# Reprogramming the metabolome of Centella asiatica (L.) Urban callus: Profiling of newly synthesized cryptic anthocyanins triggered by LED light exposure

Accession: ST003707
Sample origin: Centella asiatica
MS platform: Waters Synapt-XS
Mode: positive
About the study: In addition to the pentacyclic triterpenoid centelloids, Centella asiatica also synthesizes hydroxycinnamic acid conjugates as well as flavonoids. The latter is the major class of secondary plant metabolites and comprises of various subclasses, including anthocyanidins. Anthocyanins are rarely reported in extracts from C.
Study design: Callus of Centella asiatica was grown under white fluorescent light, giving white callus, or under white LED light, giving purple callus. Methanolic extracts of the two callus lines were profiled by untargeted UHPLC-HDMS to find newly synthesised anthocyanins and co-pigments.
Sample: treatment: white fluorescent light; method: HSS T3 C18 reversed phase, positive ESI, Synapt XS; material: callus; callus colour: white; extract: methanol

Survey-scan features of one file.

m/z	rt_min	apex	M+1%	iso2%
227.160	8.86	3.6e2	-	-
722.210	8.86	2.9e2	-	-
822.290	8.86	2.7e2	-	-
252.191	8.86	2.3e2	-	-
373.123	8.87	2.7e2	-	-
163.054	8.87	4.0e2	-	-
249.080	8.87	1.9e2	-	-
822.275	8.87	2.7e2	52	-
224.150	8.88	3.7e2	-	-
759.305	8.88	3.3e2	29	-
194.135	8.88	2.1e2	-	-
423.131	8.88	5.4e2	29	-
483.194	8.88	4.8e2	27	-
195.120	8.88	4.6e2	-	-
317.149	8.88	2.4e2	-	-
478.233	8.88	2.4e2	-	-
443.191	8.89	6.0e2	-	-
191.010	8.89	1.9e2	-	-
158.972	8.90	1.9e2	-	-
174.144	8.90	2.0e2	-	-
536.160	8.90	3.5e2	-	-
453.177	8.90	2.8e2	-	-
280.124	8.90	2.6e2	-	-
429.226	8.90	2.2e2	-	-
448.218	8.91	2.4e2	-	-
505.160	8.91	2.1e2	-	-
354.322	8.92	2.0e2	-	-
245.208	8.92	2.0e2	-	-
187.143	8.92	2.5e2	-	-
579.187	8.92	2.1e2	-	-
415.290	8.93	2.8e2	-	-
437.264	8.93	2.2e2	-	-
423.135	8.93	2.0e2	-	-
437.278	8.93	2.8e2	-	-
243.136	8.93	2.3e2	-	-
177.070	8.94	4.5e2	-	-
754.315	8.94	3.3e2	-	-
177.072	8.94	3.8e2	-	-
247.188	8.94	3.8e2	-	-
437.143	8.95	6.8e2	-	-
280.128	8.95	2.2e2	-	-
227.159	8.96	2.3e2	-	-
438.154	8.96	2.0e2	-	-
195.084	8.97	2.5e2	-	-
452.172	8.97	2.3e2	-	-
224.149	8.97	3.8e2	-	-
490.230	8.97	2.1e2	-	-
499.169	8.98	3.4e2	-	-
661.238	8.98	3.3e2	47	-
723.223	8.98	2.3e2	-	-
679.247	8.98	5.2e2	33	17
505.162	8.98	2.0e2	-	-
163.054	8.99	3.0e2	-	-
174.142	8.99	2.5e2	-	-
536.176	8.99	2.4e2	-	-
639.356	8.99	2.1e2	-	-
680.267	8.99	1.9e2	49	-
909.268	8.99	4.8e2	-	-
476.222	8.99	2.4e2	-	-
722.230	8.99	2.0e2	-	-
679.252	9.00	4.5e2	-	-
531.196	9.00	2.0e2	-	-
193.103	9.01	3.5e2	-	-
575.235	9.01	1.9e2	-	-
754.303	9.01	4.2e2	35	-
423.119	9.01	2.8e2	-	-
440.156	9.01	2.4e2	-	-
754.318	9.01	4.1e2	37	-
171.165	9.01	3.0e2	-	-
425.176	9.02	3.0e2	-	-
433.193	9.02	2.4e2	38	-
447.143	9.02	2.3e2	-	-
194.136	9.02	2.2e2	-	-
593.210	9.02	2.0e2	-	-
553.208	9.02	1.9e2	-	-
423.132	9.03	3.4e2	-	-
548.166	9.03	2.4e2	-	-
603.191	9.03	2.3e2	62	-
433.182	9.03	2.3e2	-	-
755.311	9.03	2.3e2	-	-
174.144	9.03	2.1e2	-	-
224.146	9.03	2.8e2	-	-
738.230	9.03	2.7e2	43	-
650.265	9.03	2.0e2	-	-
200.006	9.04	3.7e2	-	-
280.126	9.04	2.4e2	-	-
649.265	9.04	2.1e2	-	-
723.207	9.05	6.0e2	37	-
536.164	9.05	3.3e2	-	-
252.195	9.05	5.4e2	-	-
252.192	9.06	6.3e2	22	-
738.253	9.06	2.2e2	-	-
724.220	9.06	2.1e2	-	-
360.224	9.07	2.4e2	-	-
224.149	9.09	3.6e2	-	-
799.226	9.09	3.6e2	50	-
194.139	9.09	2.1e2	-	-
605.241	9.09	2.2e2	-	-
533.229	9.09	1.9e2	-	-
508.230	9.10	4.9e2	-	-
502.113	9.10	2.2e2	-	-
193.103	9.10	3.4e2	-	-
354.316	9.10	3.0e2	-	-
979.233	9.10	3.0e2	53	-
194.134	9.10	2.0e2	-	-
328.254	9.11	3.7e2	-	-
536.157	9.11	2.6e2	-	-
567.330	9.12	2.8e2	-	-
198.146	9.12	2.4e2	-	-
430.117	9.12	2.4e2	-	-
368.190	9.12	4.2e2	28	-
475.209	9.12	2.0e2	-	-
423.257	9.12	1.9e2	-	-
369.149	9.13	4.2e2	25	-
404.196	9.13	4.1e2	42	-
373.147	9.13	3.0e2	-	-
414.177	9.13	2.2e2	-	-
369.154	9.13	4.7e2	23	-
373.141	9.13	2.7e2	-	-
302.144	9.13	2.2e2	-	-
372.228	9.13	6.0e2	-	-
409.148	9.14	5.6e2	-	-
567.187	9.15	3.0e2	-	-
536.151	9.15	2.8e2	31	-
209.147	9.15	2.5e2	-	-
187.146	9.15	2.0e2	-	-
247.188	9.16	3.8e2	-	-
200.007	9.16	3.3e2	-	-
549.175	9.16	2.4e2	-	-
522.253	9.16	2.6e2	-	-
487.132	9.17	2.7e2	-	-
505.149	9.17	1.9e2	-	-
487.126	9.17	3.3e2	-	-
650.223	9.17	3.0e2	-	-
687.309	9.17	2.6e2	35	-
536.164	9.17	2.6e2	-	-
354.312	9.18	2.3e2	-	-
522.242	9.19	2.3e2	33	-
566.217	9.19	2.8e2	32	34
243.134	9.19	2.7e2	-	-
394.116	9.20	2.2e2	-	-
476.349	9.20	4.9e2	-	-
566.225	9.20	3.1e2	28	-
354.315	9.20	2.5e2	-	-
409.091	9.20	2.4e2	-	-
477.137	9.20	2.1e2	-	-
500.163	9.20	2.1e2	30	-
346.172	9.20	1.9e2	-	-
722.210	9.21	2.6e2	-	-
481.304	9.21	2.8e2	-	-
472.189	9.21	3.4e2	-	-
600.318	9.22	3.8e2	-	-
477.145	9.22	2.7e2	-	-
195.082	9.22	2.4e2	-	-
459.318	9.22	1.9e2	-	-
600.329	9.22	4.1e2	24	-
600.307	9.22	3.8e2	-	-
605.270	9.22	3.7e2	-	-
177.070	9.22	3.1e2	-	-
280.123	9.22	2.5e2	-	-
505.163	9.23	2.5e2	-	-
158.112	9.23	2.1e2	-	-
224.147	9.24	3.7e2	-	-
280.118	9.24	2.3e2	-	-
765.279	9.24	2.1e2	-	-
503.241	9.24	3.4e2	-	-
922.321	9.24	3.3e2	-	-
765.260	9.24	3.7e2	-	-
548.674	9.24	2.1e2	-	-
649.265	9.24	1.9e2	-	-
171.165	9.25	3.5e2	-	-
503.231	9.25	3.9e2	30	-
660.287	9.25	3.0e2	-	-
736.226	9.25	2.0e2	-	-
922.302	9.25	3.4e2	-	-
427.193	9.27	1.9e2	-	-
548.177	9.27	3.6e2	-	-
417.180	9.27	3.4e2	-	-
279.188	9.27	2.8e2	-	-
427.199	9.27	2.4e2	-	-
243.134	9.27	3.2e2	-	-
343.177	9.27	2.0e2	-	-
355.203	9.28	2.8e2	-	-
194.136	9.28	2.2e2	-	-
252.194	9.28	5.8e2	-	-
505.165	9.28	3.0e2	-	-
261.148	9.28	2.6e2	-	-
243.137	9.29	2.9e2	-	-
548.668	9.29	2.4e2	52	-
417.198	9.29	2.2e2	-	-
548.167	9.30	3.2e2	40	-
837.279	9.30	2.6e2	84	22
328.251	9.30	2.4e2	-	-
200.007	9.31	3.1e2	-	-
545.270	9.31	2.4e2	-	-
465.179	9.32	5.7e2	36	-
354.314	9.32	2.2e2	-	-
536.156	9.32	2.2e2	-	-
649.269	9.32	3.9e2	-	-
286.181	9.32	3.9e2	-	-
